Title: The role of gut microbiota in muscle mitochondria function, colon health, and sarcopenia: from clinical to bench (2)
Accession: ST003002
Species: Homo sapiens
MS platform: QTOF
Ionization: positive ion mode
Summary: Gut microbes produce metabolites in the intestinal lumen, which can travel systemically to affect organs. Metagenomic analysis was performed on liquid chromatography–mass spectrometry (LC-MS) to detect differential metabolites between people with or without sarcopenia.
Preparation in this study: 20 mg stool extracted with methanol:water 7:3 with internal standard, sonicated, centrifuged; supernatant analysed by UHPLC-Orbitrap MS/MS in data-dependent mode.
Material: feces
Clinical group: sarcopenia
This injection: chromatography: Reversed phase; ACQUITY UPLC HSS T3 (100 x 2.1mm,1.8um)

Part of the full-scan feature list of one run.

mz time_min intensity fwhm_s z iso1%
156.102 2.75 7.3e2 7 - -
183.103 2.75 5.5e2 5 - -
267.168 2.75 5.0e2 7 - -
126.999 2.75 3.7e2 23 - -
209.118 2.75 3.6e2 12 - -
188.073 2.76 7.4e2 3 - -
120.080 2.76 5.2e2 2 - -
210.113 2.76 5.0e2 2 - -
197.092 2.77 8.9e2 3 - -
125.071 2.77 6.4e2 2 - -
180.100 2.77 4.0e2 2 - -
385.316 2.78 1.0e3 3 - -
213.087 2.78 1.0e3 3 - -
265.154 2.78 9.6e2 5 - -
108.045 2.78 8.4e2 2 - -
154.073 2.78 8.4e2 3 - -
180.089 2.78 8.3e2 2 - -
241.154 2.78 7.7e2 2 - -
151.086 2.78 7.2e2 2 - -
214.094 2.78 6.6e2 2 - -
80.050 2.78 6.6e2 3 - -
215.101 2.78 6.4e2 2 - -
165.066 2.78 6.1e2 2 - -
191.081 2.78 5.7e2 2 - -
271.126 2.78 4.8e2 2 - -
123.081 2.78 3.9e2 17 - -
407.238 2.78 3.7e2 3 - -
79.055 2.78 3.5e2 5 - -
138.055 2.78 3.4e2 2 - -
240.987 2.78 2.9e2 4 - -
69.515 2.78 2.8e2 9 - -
197.117 2.79 7.9e2 21 - -
329.109 2.79 5.6e2 3 - -
223.096 2.79 3.6e2 14 - -
136.062 2.79 1.4e3 3 - -
465.194 2.79 1.1e3 2 - -
290.139 2.80 7.2e2 3 - -
310.146 2.80 6.2e2 2 - -
227.127 2.80 3.5e2 9 - -
112.953 2.81 3.5e2 5 - -
332.217 2.81 2.9e2 3 - -
196.097 2.82 8.4e2 4 - -
318.202 2.82 4.4e2 2 - -
143.020 2.82 3.2e2 14 - -
220.169 2.83 4.7e2 7 - -
442.197 2.83 4.5e2 3 - -
176.989 2.83 3.5e2 6 - -
272.937 2.83 3.3e2 8 - -
142.976 2.84 1.4e3 157 - -
345.079 2.84 6.9e2 7 - -
278.172 2.84 8.0e2 7 - -
274.155 2.84 5.8e2 4 - -
369.123 2.84 4.9e2 6 - -
338.967 2.84 4.7e2 27 - -
130.159 2.85 1.4e3 5 - -
363.162 2.85 1.4e3 2 - -
358.207 2.85 1.0e3 2 - -
288.191 2.85 2.9e2 2 - -
302.207 2.86 4.5e2 3 - -
240.986 2.86 3.4e2 10 - -
114.092 2.87 4.9e2 9 - -
259.939 2.87 3.8e2 29 - -
331.949 2.87 3.2e2 28 - -
310.201 2.88 1.0e3 4 - -
221.164 2.88 8.8e2 4 - -
188.070 2.88 7.4e2 3 - -
159.992 2.89 5.4e2 90 - -
506.190 2.89 5.2e2 3 - -
191.022 2.89 3.4e2 6 - -
303.134 2.92 5.1e2 4 - -
274.201 2.93 8.8e2 10 - -
126.999 2.93 3.3e2 9 - -
144.081 2.94 9.0e2 3 - -
234.132 2.94 5.9e2 5 - -
255.170 2.94 4.9e2 5 - -
141.006 2.94 3.2e2 19 - -
171.093 2.94 1.3e3 3 - -
331.164 2.94 3.9e2 3 - -
295.115 2.94 3.5e2 3 - -
435.182 2.94 3.3e2 2 - -
218.925 2.95 3.0e2 2 - -
304.111 2.96 7.7e2 3 - -
107.086 2.96 3.5e2 7 - -
251.090 2.97 5.0e2 20 - -
269.138 2.97 4.1e2 4 - -
139.075 2.97 4.0e2 4 - -
158.979 2.98 7.0e2 2 - -
74.932 2.98 4.0e2 31 - -
164.996 2.98 3.7e2 2 - -
155.107 2.98 3.6e2 10 - -
225.073 2.98 3.3e2 2 - -
174.113 2.99 8.9e2 6 - -
107.967 2.99 4.5e2 31 - -
345.237 2.99 4.1e2 5 - -
235.095 2.99 3.8e2 10 - -
359.228 2.99 2.9e2 2 - -
195.101 3.01 9.9e2 25 - -
248.149 3.01 8.9e2 3 - -
126.091 3.01 6.2e2 2 - -
270.132 3.01 6.1e2 2 - -
207.105 3.02 9.3e2 2 - -
95.085 3.02 9.2e2 10 - -
213.111 3.02 8.7e2 23 - -
309.131 3.02 5.8e2 20 - -
251.129 3.02 3.9e2 2 - -
107.050 3.02 3.6e2 6 - -
86.061 3.02 3.0e2 7 - -
306.126 3.03 1.1e3 3 - -
253.105 3.03 8.0e2 20 - -
393.165 3.03 4.5e2 2 - -
239.089 3.03 3.9e2 11 - -
207.079 3.04 8.7e2 3 - -
264.070 3.04 7.8e2 3 - -
283.065 3.04 5.5e2 3 - -
146.117 3.04 3.1e2 6 - -
113.986 3.04 9.5e2 4 - -
287.100 3.04 5.8e2 4 - -
229.061 3.05 9.4e2 4 - -
407.188 3.05 8.8e2 3 - -
91.055 3.05 4.3e2 21 - -
181.086 3.05 4.1e2 23 - -
149.096 3.05 3.4e2 8 - -
402.233 3.06 9.3e2 3 - -
202.047 3.06 7.9e2 3 - -
273.217 3.06 3.8e2 2 - -
281.099 3.06 3.3e2 13 - -
269.098 3.06 3.2e2 4 - -
224.030 3.07 1.2e3 3 - -
278.034 3.07 7.1e2 3 - -
259.039 3.07 6.7e2 3 - -
311.146 3.07 4.8e2 17 - -
71.050 3.07 3.6e2 19 - -
174.023 3.08 6.2e2 2 - -
214.086 3.08 5.2e2 2 - -
168.081 3.08 5.2e2 3 - -
300.015 3.08 4.3e2 2 - -
276.053 3.08 3.0e2 2 - -
194.154 3.09 5.7e2 3 - -
275.139 3.09 5.5e2 3 - -
144.081 3.09 4.9e2 10 - -
143.072 3.09 3.5e2 2 - -
297.131 3.09 3.0e2 7 - -
279.170 3.09 7.1e2 3 - -
312.144 3.09 7.1e2 3 - -
291.087 3.09 4.0e2 2 - -
313.160 3.09 2.9e2 2 - -
209.078 3.10 7.3e2 21 - -
295.079 3.10 5.8e2 3 - -
155.070 3.10 3.9e2 20 - -
85.029 3.10 3.3e2 8 - -
227.127 3.11 1.2e3 20 - -
267.121 3.11 1.2e3 20 - -
109.064 3.11 6.5e2 22 - -
113.060 3.11 6.3e2 17 - -
330.238 3.11 5.1e2 5 - -
251.023 3.11 4.5e2 2 - -
199.095 3.11 3.5e2 23 - -
197.018 3.11 3.4e2 2 - -
107.049 3.12 6.3e2 10 - -
137.097 3.12 6.0e2 18 - -
130.065 3.12 5.3e2 9 - -
155.107 3.12 4.9e2 11 - -
241.105 3.12 4.8e2 13 - -
139.075 3.12 4.6e2 13 - -
232.029 3.12 3.9e2 2 - -
479.209 3.12 3.8e2 3 - -
207.101 3.13 1.3e3 15 - -
223.095 3.13 1.1e3 18 - -
141.091 3.13 5.9e2 23 - -
169.122 3.13 5.7e2 21 - -
255.121 3.13 5.5e2 24 - -
191.107 3.13 4.6e2 20 - -
97.065 3.13 4.5e2 22 - -
87.044 3.13 4.3e2 18 - -
204.113 3.13 4.1e2 2 - -
111.080 3.13 3.9e2 17 - -
271.115 3.13 3.7e2 11 - -
132.102 3.14 5.3e2 18 - -
188.128 3.14 4.4e2 2 - -
149.096 3.14 4.3e2 10 - -
125.059 3.14 4.2e2 5 - -
295.153 3.14 2.8e2 5 - -
95.049 3.14 8.1e2 24 - -
237.110 3.14 4.8e2 25 - -
93.070 3.14 4.2e2 20 - -
330.190 3.14 4.1e2 2 - -
229.143 3.14 3.2e2 4 - -
193.122 3.14 2.5e2 6 - -
70.958 3.14 2.5e2 4 - -
142.123 3.15 7.5e2 2 - -
171.101 3.15 6.0e2 13 - -
79.055 3.15 5.4e2 21 - -
99.044 3.16 9.3e2 24 - -
377.145 3.16 5.0e2 2 - -
123.081 3.16 4.8e2 21 - -
307.116 3.16 4.4e2 14 - -
111.044 3.16 3.9e2 21 - -
226.115 3.16 3.0e2 7 - -
231.113 3.17 1.2e3 3 - -
244.096 3.17 5.9e2 3 - -
